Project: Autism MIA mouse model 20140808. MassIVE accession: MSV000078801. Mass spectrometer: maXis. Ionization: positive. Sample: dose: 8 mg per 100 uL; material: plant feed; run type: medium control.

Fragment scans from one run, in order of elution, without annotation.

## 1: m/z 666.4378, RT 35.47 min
{666.4352,100% 371.1624,99% 184.0731,61% 300.8922,55% 372.1578,45% 379.3975,41% 568.8806,39% 663.4338,39% 341.3001,39% 271.1480,35% 361.1961,35% 185.1009,33% 344.2202,33% 184.0255,32% 252.0934,32% 318.8633,32% 343.2173,32% 355.2446,32% 316.2052,31% 647.6736,31% 125.0070,31% 329.7227,31% 648.5242,31% 311.2134,30% 343.2504,30% 349.2162,30% 436.9398,30% 496.2678,30%}

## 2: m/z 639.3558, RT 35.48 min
{343.2173,100% 639.3492,83% 286.9263,71% 293.2047,61% 349.2682,57% 225.1947,51% 439.3795,51% 421.1699,50% 531.5625,50% 165.0606,47% 373.2365,45% 184.0858,45% 183.1012,44% 249.1682,44% 185.0928,43% 311.0766,42% 341.2018,42% 111.1127,41% 237.0284,41% 121.0099,40% 205.1423,40% 385.2465,40% 632.8425,40% 235.1123,39% 325.0443,39% 375.1981,39% 133.0880,37% 335.1514,37%}

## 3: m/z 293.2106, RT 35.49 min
{293.2083,100% 291.1941,32% 203.1446,21% 181.1230,19% 229.2090,19% 226.9532,18% 153.0549,18% 277.2281,17% 262.1261,16% 105.0710,16% 244.1174,16% 223.1400,14% 227.9671,13% 267.8828,13% 154.8267,12% 248.1426,12% 184.0579,12% 150.9778,11% 241.1865,11% 140.9895,11% 286.2175,11% 273.2153,10% 161.1286,9% 216.1834,7% 277.3342,6% 190.8354,3%}

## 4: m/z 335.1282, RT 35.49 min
{335.1292,100% 333.2079,68% 197.9732,43% 333.2498,40% 167.0340,38% 223.1994,36% 293.2899,36% 143.0897,35% 139.1089,35% 195.1040,35% 151.1098,31% 193.1614,30% 315.1062,30% 163.0277,28% 325.7117,26% 165.1296,26% 333.3221,26% 204.1323,23% 275.2013,23% 319.2932,23% 92.1090,22% 316.3042,22% 333.1590,21% 278.1490,17% 273.8864,17% 195.1234,15% 315.2298,13% 333.2788,11%}

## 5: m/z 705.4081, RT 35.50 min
{705.3992,100% 543.3513,18% 703.8265,17% 321.1760,17% 136.0760,16% 318.2244,16% 295.1800,16% 219.2089,15% 216.1331,15% 339.2236,14% 373.2858,14% 593.2783,14% 165.1245,14% 295.2141,14% 323.1216,14% 420.6598,14% 654.6319,14% 365.2102,13% 702.1284,13% 266.1603,13% 227.1570,13% 277.1514,13% 403.1658,12% 687.0686,12% 703.8951,12% 158.0882,12% 564.5576,12% 346.1898,12%}

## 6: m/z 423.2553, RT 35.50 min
{423.2551,100% 263.2350,84% 420.2562,57% 145.0466,56% 421.2340,45% 279.2271,41% 413.7171,41% 359.2520,40% 226.1359,35% 174.1043,34% 167.0531,34% 274.1794,34% 319.1937,34% 228.9772,31% 269.1388,31% 376.8951,30% 133.0444,30% 180.9839,29% 217.1202,29% 239.1275,29% 240.9178,29% 139.1112,28% 407.2857,28% 187.1441,28% 243.1178,28% 377.2234,28% 75.8912,27% 149.0414,27%}

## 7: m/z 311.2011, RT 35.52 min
{311.2003,100% 149.0256,35% 309.2486,23% 256.9611,20% 278.2155,20% 169.1228,19% 213.1819,18% 309.1304,18% 114.9848,17% 224.1217,17% 272.1382,16% 272.2662,15% 91.0546,12% 191.1159,11% 263.2288,11% 309.1854,11% 158.1234,10% 273.1826,10% 295.2349,10% 200.1791,9%}

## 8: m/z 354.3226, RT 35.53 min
{331.3036,100% 352.1797,57% 319.2259,55% 313.2917,54% 295.2804,49% 303.2686,44% 354.3247,41% 352.2617,39% 274.1730,38% 326.7609,38% 344.2242,38% 337.2084,37% 335.2500,36% 352.2336,36% 52.0727,35% 201.1539,35% 311.2032,35% 134.0996,34% 99.0617,33% 169.1952,33% 289.2575,33% 135.1149,33% 182.1606,33% 250.1206,32% 313.2626,32% 175.0532,31% 314.3055,30% 215.1146,30%}

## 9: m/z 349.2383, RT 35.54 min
{349.2338,100% 259.2119,46% 157.0996,41% 293.2084,41% 172.9935,37% 276.1129,37% 309.1715,37% 320.1079,36% 147.0376,35% 141.0156,34% 296.0865,33% 347.2097,33% 148.0983,31% 298.1641,30% 275.1817,30% 156.0916,28% 285.1319,28% 323.2327,27% 222.1312,25% 309.2274,23% 304.2358,22% 327.1781,20% 282.1006,16% 282.2175,14% 321.3153,11% 279.0157,10%}

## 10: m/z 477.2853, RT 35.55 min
{477.2811,100% 475.3970,81% 326.1788,37% 475.1627,37% 351.2339,35% 309.1855,33% 385.2039,33% 319.1904,32% 121.0110,31% 391.1878,31% 133.1004,30% 138.0179,29% 212.1349,29% 343.2264,29% 357.7648,29% 227.1722,28% 285.7771,28% 457.4049,28% 153.0032,27% 475.3497,27% 457.3326,26% 171.1489,25% 304.2601,24% 394.7560,24% 459.2955,24% 459.3850,24% 415.1265,23% 135.0040,22%}

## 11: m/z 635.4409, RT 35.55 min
{635.4346,100% 617.4252,43% 633.4097,42% 343.2233,42% 495.3691,39% 235.8176,38% 203.1136,37% 185.0794,36% 251.9420,36% 488.3073,35% 493.7812,35% 143.0874,34% 148.0789,34% 212.1523,33% 353.0777,33% 356.2278,33% 461.2626,32% 633.4517,31% 491.3920,31% 157.1395,30% 196.7941,30% 365.1231,30% 466.3642,30% 556.3088,29% 606.4948,29% 176.0836,28% 184.0688,28% 291.2093,28%}

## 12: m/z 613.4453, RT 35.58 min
{315.1882,100% 343.2225,53% 317.2051,34% 344.2317,30% 314.6830,24% 303.1718,23% 381.2637,21% 509.3803,20% 145.0858,20% 179.1718,20% 315.0607,20% 174.9243,19% 309.1331,19% 322.2502,19% 316.1907,19% 325.2277,19% 311.3015,18% 109.0989,17% 148.1128,17% 255.0455,17% 432.2178,17% 117.0651,17% 327.1953,16% 341.2455,16% 507.2011,16% 184.0176,16% 389.1686,15% 210.1062,15%}

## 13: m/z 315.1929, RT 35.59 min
{315.1915,100% 313.2075,17% 212.1552,16% 313.1395,16% 262.7902,15% 313.2381,14% 241.1589,14% 128.0992,13% 149.0260,13% 281.1794,13% 107.0231,13% 213.1123,12% 313.3155,12% 280.2097,12% 82.8789,11% 147.0497,10% 295.2110,10% 300.1628,10% 186.1335,9% 254.9565,9% 311.3190,9% 312.0283,9% 313.2798,9% 255.0867,7% 256.1838,6%}

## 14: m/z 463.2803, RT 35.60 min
{356.0964,100% 463.2863,96% 182.0565,93% 227.1122,93% 202.1199,89% 336.1465,89% 422.8046,89% 336.1903,87% 252.0715,80% 184.0688,79% 461.2879,79% 359.1468,73% 179.0760,71% 279.0822,71% 327.1782,71% 339.1470,71% 461.2527,70% 240.9613,68% 289.1223,66% 323.2328,64% 433.2811,62% 204.1496,61% 368.1814,61% 315.1948,59% 399.2501,59% 315.2195,57% 330.8798,57% 380.1111,57%}

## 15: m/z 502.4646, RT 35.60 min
{502.4634,100% 485.4248,80% 361.1776,78% 499.3836,76% 151.0725,74% 346.1680,72% 459.2956,70% 193.1201,62% 498.5505,62% 89.8685,61% 387.3130,61% 473.2922,61% 371.1948,55% 131.0834,54% 442.8304,54% 486.4324,54% 268.2706,53% 375.2794,53% 411.2454,53% 461.2969,53% 499.4824,53% 203.0371,51% 456.3421,51% 200.9735,50% 319.1407,50% 359.1808,50% 149.0802,47% 285.2495,47%}

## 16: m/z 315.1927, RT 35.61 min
{315.1909,100% 313.2774,31% 174.0991,22% 245.1284,21% 170.1537,20% 241.1474,19% 91.0526,19% 193.1365,17% 206.1120,16% 167.1394,16% 187.1033,16% 197.1206,16% 284.1887,16% 313.2421,15% 235.2404,15% 313.1286,15% 123.0930,14% 189.0181,14% 153.1238,14% 213.1673,14% 217.1935,14% 142.1159,14% 147.8513,14% 308.9160,13% 173.1399,13% 257.1650,13% 313.0195,13% 297.1790,12%}

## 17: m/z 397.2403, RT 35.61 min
{397.2349,100% 395.3033,46% 200.0270,46% 241.1525,43% 332.7198,40% 309.1619,38% 394.2421,37% 395.3645,37% 231.1190,36% 273.1364,35% 190.1189,34% 211.0440,34% 310.1792,34% 299.1539,33% 395.3961,33% 269.1898,31% 315.1874,31% 277.1845,31% 340.1730,31% 382.2503,31% 184.0795,30% 357.1421,30% 394.7636,30% 327.1964,29% 329.1956,29% 390.3068,29% 214.1150,28% 240.1066,28%}

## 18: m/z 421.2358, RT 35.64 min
{419.2532,100% 419.1794,76% 421.2364,50% 375.1942,31% 375.2404,28% 341.2891,27% 376.8990,26% 355.2183,23% 364.2871,21% 383.1491,20% 320.2001,20% 321.2330,20% 319.1901,19% 418.8138,19% 371.2135,19% 351.1702,18% 207.9694,17% 233.1433,17% 313.2025,17% 366.0849,17% 169.1071,17% 353.2044,17% 402.2597,17% 127.0410,16% 229.0043,16% 285.1115,16% 312.2212,16% 378.8321,16%}

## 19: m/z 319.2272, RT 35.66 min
{319.2241,100% 317.2083,24% 300.0351,7% 284.7020,7% 159.1177,6% 101.8605,6% 260.1655,6% 222.1488,6% 189.1247,5% 303.1230,5% 239.0907,5% 261.1610,5% 303.2338,5% 249.1808,5% 257.1778,5% 281.1564,5% 317.2813,5% 281.1386,5% 179.1344,4% 204.9430,4% 222.8698,4% 242.1469,4% 275.2409,4% 284.1418,4% 305.2494,4% 137.8450,4% 281.1460,4% 124.9025,4%}

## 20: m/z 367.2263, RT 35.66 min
{367.2233,100% 324.3276,19% 345.9050,15% 365.2034,14% 365.2628,12% 365.1352,11% 365.2310,11% 208.0670,11% 76.9222,11% 161.1287,11% 212.2506,11% 243.0837,11% 346.2861,10% 302.9118,10% 237.1081,10% 195.0624,9% 300.8858,9% 130.0878,9% 267.1672,9% 301.9675,9% 315.8870,9% 339.2346,9% 353.1522,9% 217.1466,9% 268.2118,8% 319.2400,8% 339.2786,8% 301.8811,8%}

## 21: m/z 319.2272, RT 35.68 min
{319.2256,100% 317.2083,31% 143.0851,9% 305.2462,7% 316.3222,7% 109.1093,7% 240.1623,7% 184.8819,7% 280.0998,6% 316.9167,6% 271.8004,6% 180.9172,6% 127.0658,6% 58.0873,5% 122.9828,5% 251.1566,5% 295.0401,5% 257.1078,5% 220.1348,5% 223.9788,5% 315.2230,5% 149.1312,5% 290.0564,5% 145.1001,5% 242.1390,5% 256.1647,5% 290.1241,5% 304.2289,5%}

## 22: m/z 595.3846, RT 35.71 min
{595.3858,100% 592.4205,33% 316.1878,31% 593.3467,28% 184.1120,27% 378.1554,27% 431.7507,27% 428.5084,27% 295.2384,26% 361.1889,25% 389.2078,25% 451.8453,25% 142.9400,24% 369.6827,23% 432.0814,23% 133.0996,22% 203.1448,22% 117.0371,22% 528.8245,22% 269.0302,21% 293.1370,21% 520.8052,21% 271.1451,20% 135.0317,20% 271.0370,20% 311.1892,20% 592.3491,19% 592.9059,19%}

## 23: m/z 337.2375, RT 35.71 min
{256.1393,100% 317.1718,82% 335.2792,82% 177.1270,78% 290.1750,75% 296.2645,75% 252.2074,73% 195.0959,72% 109.0989,68% 107.0889,63% 122.0340,63% 157.0373,62% 335.1340,62% 233.1132,60% 321.2477,60% 335.2122,60% 244.1425,58% 283.1573,58% 295.1974,57% 165.1272,55% 153.1264,52% 334.8714,45% 173.0485,40% 159.1179,23% 205.0372,10%}

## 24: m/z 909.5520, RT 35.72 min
{283.0174,100% 184.0760,49% 907.5107,42% 909.5466,35% 191.1242,28% 264.0912,28% 127.9665,27% 333.2065,23% 553.1516,22% 165.1630,22% 611.4128,22% 771.4764,22% 203.0541,21% 357.1970,21% 505.3393,21% 515.3410,21% 342.2124,21% 864.2601,21% 274.1435,20% 365.1726,20% 434.3748,20% 153.1658,20% 341.3138,20% 893.6302,20% 596.4077,19% 623.5015,19% 145.0882,18% 765.4091,18%}

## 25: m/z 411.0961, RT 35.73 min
{411.0946,100% 343.2253,34% 341.2023,22% 372.1591,22% 409.2813,19% 219.2179,18% 299.1711,17% 354.0874,17% 366.3364,17% 331.2162,17% 404.2610,17% 191.0334,17% 371.1642,17% 311.0628,16% 184.0730,15% 393.3030,15% 110.0608,14% 201.1595,14% 185.0648,13% 325.1378,13% 366.2298,13% 408.4106,13% 253.0608,13% 127.1151,12% 236.1138,12% 264.2688,12% 396.3659,12% 409.1908,12%}

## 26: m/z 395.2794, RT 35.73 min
{395.2783,100% 393.2069,40% 184.0688,35% 230.1532,31% 392.3451,27% 385.3365,25% 214.1297,24% 225.0606,23% 264.2332,23% 136.9312,23% 393.2666,22% 185.0848,20% 235.1247,20% 299.1642,20% 175.1499,19% 185.0144,19% 318.0046,19% 357.1592,19% 333.8457,18% 354.1697,18% 201.1624,18% 212.1522,18% 339.1689,17% 149.0243,17% 182.1042,17% 226.1690,17% 230.2914,17% 327.1924,17%}

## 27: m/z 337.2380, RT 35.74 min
{177.1238,100% 181.0857,74% 327.2428,73% 171.0995,66% 235.1186,64% 278.2446,59% 279.2316,58% 335.1206,56% 149.1166,55% 166.0954,54% 137.0476,51% 195.0986,51% 319.2401,50% 196.1779,49% 212.1059,45% 303.2408,45% 142.9447,44% 320.2608,44% 295.2075,42% 165.1220,41% 322.8358,40% 335.2520,40% 186.9076,39% 195.1319,38% 256.1232,38% 296.2644,35% 240.0944,32% 169.0167,30%}

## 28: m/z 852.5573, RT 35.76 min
{184.0735,100% 852.5604,18% 338.2758,13% 515.3157,13% 139.0363,13% 291.1584,13% 771.5623,12% 319.8731,12% 326.1968,12% 632.6931,12% 850.0551,12% 287.0057,12% 161.1364,12% 137.0570,11% 159.1329,11% 440.3186,11% 518.7963,11% 387.2858,10% 437.2896,10% 601.1237,10% 765.7283,10% 795.4714,10% 101.0772,10% 277.2113,10% 284.0315,10% 796.5059,10% 385.2899,10% 673.5107,10%}

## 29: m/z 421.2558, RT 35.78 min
{421.2540,100% 419.7510,87% 419.2456,85% 368.2042,35% 308.9232,34% 174.9848,31% 416.7166,30% 167.0367,29% 173.0903,29% 180.9600,29% 371.2561,28% 301.0560,27% 222.8996,25% 232.0939,25% 246.0949,25% 286.0697,25% 288.9228,25% 398.2492,25% 303.2236,24% 419.1708,24% 253.2096,23% 341.2380,23% 361.2040,23% 151.8983,22% 240.9211,22% 307.1848,22% 317.2107,22% 330.8833,21%}

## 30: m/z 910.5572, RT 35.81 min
{283.0181,100% 907.5361,51% 627.5324,45% 277.2046,35% 109.1030,33% 268.1566,32% 475.3323,32% 845.2570,29% 908.6280,28% 551.3613,27% 609.3881,27% 612.2687,27% 628.5524,27% 831.6653,27% 466.7766,26% 647.4909,26% 203.1844,25% 314.2703,25% 625.2905,25% 135.0987,24% 155.0051,24% 581.3203,24% 650.5136,24% 465.2267,24% 650.5575,24% 626.2906,23% 636.4256,23% 728.4590,23%}

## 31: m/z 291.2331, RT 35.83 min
{131.0970,100% 239.0569,96% 161.0631,94% 160.1380,92% 239.2538,84% 161.0833,82% 236.9795,80% 110.0128,57% 289.2202,55% 266.0371,53% 242.1451,41% 63.8903,18%}

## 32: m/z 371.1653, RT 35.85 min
{371.1598,100% 368.4244,17% 369.2372,14% 204.1977,12% 148.0764,11% 251.0902,11% 152.9934,10% 307.1671,10% 184.0714,10% 358.1220,10% 142.1373,9% 147.1147,9% 173.0614,9% 204.1323,9% 326.2504,9% 141.1265,8% 125.1382,8% 135.1287,8% 267.0014,8% 290.2154,8% 301.0764,8% 369.2151,8% 205.0085,8% 243.1984,7% 353.2905,7% 355.1322,7% 359.2481,7% 183.1120,7%}

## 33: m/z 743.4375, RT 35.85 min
{743.4344,100% 184.0714,20% 364.3062,18% 342.0539,18% 646.7477,18% 240.1713,17% 636.2646,17% 111.1191,15% 494.9528,15% 645.3777,15% 455.4032,15% 372.1646,15% 711.3658,14% 115.0743,14% 147.0978,14% 348.2060,14% 435.2080,13% 101.0811,13% 132.8357,13% 726.7257,13% 341.3112,13% 558.3651,13% 485.1957,13% 540.3749,12% 191.1240,12% 235.1612,12% 626.5888,12% 460.2718,12%}

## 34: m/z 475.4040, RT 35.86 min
{475.4039,100% 119.0510,48% 179.0678,40% 339.1870,39% 304.7145,39% 393.2437,36% 191.1102,36% 451.1560,35% 242.1574,34% 153.0074,31% 173.8813,30% 409.1897,30% 123.0776,29% 218.9293,29% 121.0054,29% 304.2564,27% 435.3781,26% 457.3237,26% 456.3672,26% 145.1048,25% 457.2939,25% 457.3918,25% 345.1360,24% 372.1646,24% 298.0196,24% 445.2525,24% 184.1092,22% 455.1401,22%}

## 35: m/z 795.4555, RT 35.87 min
{727.4570,100% 729.4742,56% 728.4630,49% 290.9342,45% 429.7565,45% 795.4471,42% 461.2367,36% 499.9656,36% 202.1225,34% 304.2841,33% 184.0700,30% 417.2484,30% 322.2678,29% 515.0967,29% 147.1074,28% 264.1911,28% 593.8696,27% 307.2264,26% 372.2414,26% 599.9096,26% 652.4355,26% 119.0792,25% 183.1416,25% 249.1688,25% 372.1685,25% 395.2578,25% 730.5806,25% 618.4653,24%}

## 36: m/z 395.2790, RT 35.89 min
{395.2785,100% 184.0703,87% 393.2577,74% 133.0650,59% 119.0857,58% 136.9404,57% 207.1029,54% 213.1528,54% 68.9369,53% 262.0135,52% 345.1915,52% 379.3047,52% 215.1261,50% 373.2301,50% 130.0583,49% 282.2240,49% 217.1173,48% 355.2297,48% 335.2643,47% 198.0740,46% 378.2479,44% 392.3607,44% 218.1149,43% 279.2680,43% 374.2626,42% 186.1524,40% 263.1286,40% 339.2493,40%}

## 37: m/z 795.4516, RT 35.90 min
{727.4575,100% 728.4558,48% 233.1797,36% 372.2258,29% 186.1712,29% 793.4918,28% 273.1856,28% 744.2881,28% 123.1194,27% 377.2581,27% 501.3137,27% 413.6523,26% 758.4301,26% 776.4029,25% 184.0707,24% 199.1446,24% 526.2974,24% 729.5038,23% 535.3990,23% 768.9723,23% 793.5117,23% 425.3024,22% 284.0277,21% 466.2863,21% 466.5140,21% 612.5682,21% 182.1201,21% 247.1284,20%}

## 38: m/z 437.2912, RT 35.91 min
{437.2914,100% 435.2840,43% 163.0429,36% 264.1328,33% 434.3161,32% 168.9933,31% 420.3578,30% 371.2135,29% 179.0039,28% 160.0423,27% 240.9146,27% 220.9497,26% 371.1600,26% 169.1924,24% 246.9909,24% 189.1547,24% 411.2166,24% 416.4076,24% 158.1082,23% 373.2434,23% 309.1046,22% 372.1567,21% 255.0070,20% 389.1562,19% 359.2368,18% 418.8382,18% 391.1795,17% 344.2164,15%}

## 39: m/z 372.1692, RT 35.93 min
{372.1673,100% 256.2630,54% 369.4030,48% 193.1723,46% 370.3479,46% 116.0313,46% 341.6822,46% 354.2643,46% 369.3189,46% 116.0706,43% 137.0544,43% 137.1266,42% 231.0947,38% 133.0568,37% 341.2375,37% 369.4286,37% 120.9093,35% 204.1549,33% 300.8623,32% 95.0817,31% 310.3157,29% 355.2790,28% 361.1052,28% 204.1322,27% 300.1968,27% 357.1852,26% 365.6587,21% 347.0117,18%}

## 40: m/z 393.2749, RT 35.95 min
{391.2844,100% 155.0433,70% 354.2890,70% 371.1689,70% 184.0752,69% 149.0230,68% 145.1047,64% 391.2462,62% 227.1208,60% 157.0470,55% 331.1723,55% 264.2685,52% 150.0261,51% 353.1960,51% 245.2216,49% 173.0927,48% 365.1187,47% 287.2411,45% 213.0510,44% 391.1990,44% 254.8671,43% 172.1911,42% 227.0399,40% 344.0428,40% 376.2542,40% 133.0649,39% 244.8885,38% 240.9145,36%}

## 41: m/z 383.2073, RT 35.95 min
{383.2035,100% 217.1464,42% 381.2979,39% 192.1067,37% 169.0786,35% 229.1035,33% 289.1218,32% 279.1282,32% 277.2141,28% 325.2773,28% 381.3251,28% 337.2043,27% 319.0940,25% 82.9566,24% 261.1061,23% 381.2686,23% 340.3416,22% 249.0738,22% 367.2158,22% 280.6888,13%}

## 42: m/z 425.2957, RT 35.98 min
{263.2369,100% 341.2284,46% 359.2539,42% 371.1559,36% 127.0410,36% 159.1201,35% 138.0715,34% 167.0571,34% 291.1580,32% 149.0464,31% 123.1150,30% 315.2226,30% 99.0417,30% 423.3890,30% 146.9771,29% 163.1506,29% 269.1389,29% 114.9719,28% 146.0695,28% 332.8975,28% 133.0489,27% 290.1780,27% 422.2484,27% 134.0533,26% 167.1008,26% 187.0788,25% 353.2043,25% 150.0481,25%}

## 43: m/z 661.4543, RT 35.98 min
{321.2080,100% 165.1116,98% 291.2326,98% 519.2985,97% 134.9091,95% 186.1251,93% 263.8193,93% 316.6862,91% 194.1129,88% 188.9934,86% 369.2081,86% 199.0099,83% 529.6472,83% 559.4698,81% 142.9326,80% 333.2024,80% 353.1982,80% 506.3093,80% 658.3058,80% 240.9208,78% 204.0981,76% 578.3636,75% 565.0774,73% 149.0970,71% 360.3006,71% 467.3391,71% 323.1823,70% 335.2641,70%}

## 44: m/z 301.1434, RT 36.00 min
{301.1415,100% 88.9713,30% 141.0651,26% 134.0719,24% 157.1245,22% 299.2261,22% 276.1656,21% 81.9850,20% 135.1171,20% 213.1209,20% 285.2695,19% 299.2014,18% 189.1576,18% 299.2949,18% 242.1296,16% 247.2349,14% 228.7636,13% 299.1504,9%}

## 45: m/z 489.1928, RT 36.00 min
{489.1877,100% 96.0638,35% 114.0652,25% 316.2123,23% 148.1054,22% 179.0093,21% 213.1528,18% 439.1505,18% 307.1811,18% 112.0835,18% 397.2357,18% 167.0906,17% 222.9114,17% 121.1019,16% 184.0706,16% 382.8262,16% 487.3000,16% 118.9989,15% 142.9399,15% 353.2121,15% 475.0980,15% 487.3895,15% 362.3235,14% 440.8359,14% 288.1455,14% 408.2658,14% 235.1307,13% 449.2654,13%}

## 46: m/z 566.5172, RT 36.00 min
{307.2639,100% 566.5100,91% 563.3599,38% 163.1548,36% 313.2730,31% 327.2247,31% 322.8759,31% 460.7969,31% 138.0296,30% 182.0934,30% 424.1837,27% 564.3916,27% 172.0947,26% 415.2560,26% 419.2986,26% 549.2474,26% 551.3190,26% 309.2762,25% 340.8778,25% 408.2899,25% 439.2797,25% 233.1707,25% 279.2016,24% 534.4556,24% 283.2642,23% 496.3521,23% 259.2425,22% 308.2644,22%}

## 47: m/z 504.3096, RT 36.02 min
{504.3065,100% 461.2598,46% 341.3064,34% 502.2760,16% 443.2424,14% 333.2242,13% 501.3314,13% 323.9192,12% 433.2018,12% 324.8649,11% 176.9924,11% 265.1649,11% 417.2562,11% 236.1197,10% 104.1048,10% 126.0386,10% 151.0388,10% 154.9950,10% 173.0770,10% 231.0675,10% 339.2937,10% 247.2410,10% 295.2516,10% 322.8748,10% 343.3018,10% 486.9319,10% 135.0847,9% 192.9512,9%}

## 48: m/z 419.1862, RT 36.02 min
{145.1023,100% 280.9088,91% 240.9177,83% 246.2287,81% 189.0262,77% 208.1127,73% 78.0514,67% 217.0263,67% 380.2928,67% 417.2975,62% 210.1318,61% 400.3510,59% 247.2441,55% 349.2303,53% 166.8001,52% 252.0743,48% 308.9158,48% 374.2238,47% 417.2591,47% 359.2028,45% 222.9052,44% 350.2388,44% 388.1797,44% 330.8937,42% 399.8537,36% 78.0637,34% 311.8241,34% 349.1862,34%}

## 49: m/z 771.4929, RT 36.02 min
{771.4851,100% 491.8201,18% 253.1459,17% 138.0528,17% 622.3736,16% 177.1062,16% 301.1522,16% 304.2978,16% 379.2540,15% 115.0721,15% 395.2575,15% 599.9968,15% 655.2576,15% 730.1070,15% 195.0000,14% 333.8126,14% 372.1989,14% 439.2543,14% 609.3234,14% 589.7177,14% 295.2106,14% 363.2248,14% 768.5144,14% 145.1119,13% 305.2179,13% 526.3246,13% 607.4494,13% 299.1914,13%}

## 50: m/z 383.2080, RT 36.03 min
{249.0815,100% 264.1025,73% 201.1164,64% 111.1190,51% 250.0816,47% 250.2650,46% 356.3399,42% 188.1057,42% 202.1535,42% 149.1310,41% 381.2475,40% 202.1256,39% 229.2450,39% 203.1274,34% 370.2321,34% 217.1523,31% 277.0883,31% 304.1902,31% 216.1248,30% 248.0892,30% 266.0920,30% 351.2557,29% 340.3526,28% 381.3291,27% 133.0305,27% 380.8748,25% 381.0495,24% 175.1477,22%}

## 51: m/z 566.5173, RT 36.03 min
{566.5143,100% 307.2651,72% 123.1238,22% 137.1336,20% 349.1193,19% 236.2695,19% 530.3615,18% 129.8564,17% 161.9729,17% 355.1657,17% 314.2874,16% 445.4004,16% 125.0225,16% 279.2645,15% 418.2359,15% 109.0966,15% 139.0196,14% 270.3003,14% 504.7932,14% 521.4081,14% 561.0280,14% 563.3430,14% 150.0407,14% 376.2349,14% 547.2212,14% 148.0424,13% 488.3944,13% 406.2104,13%}
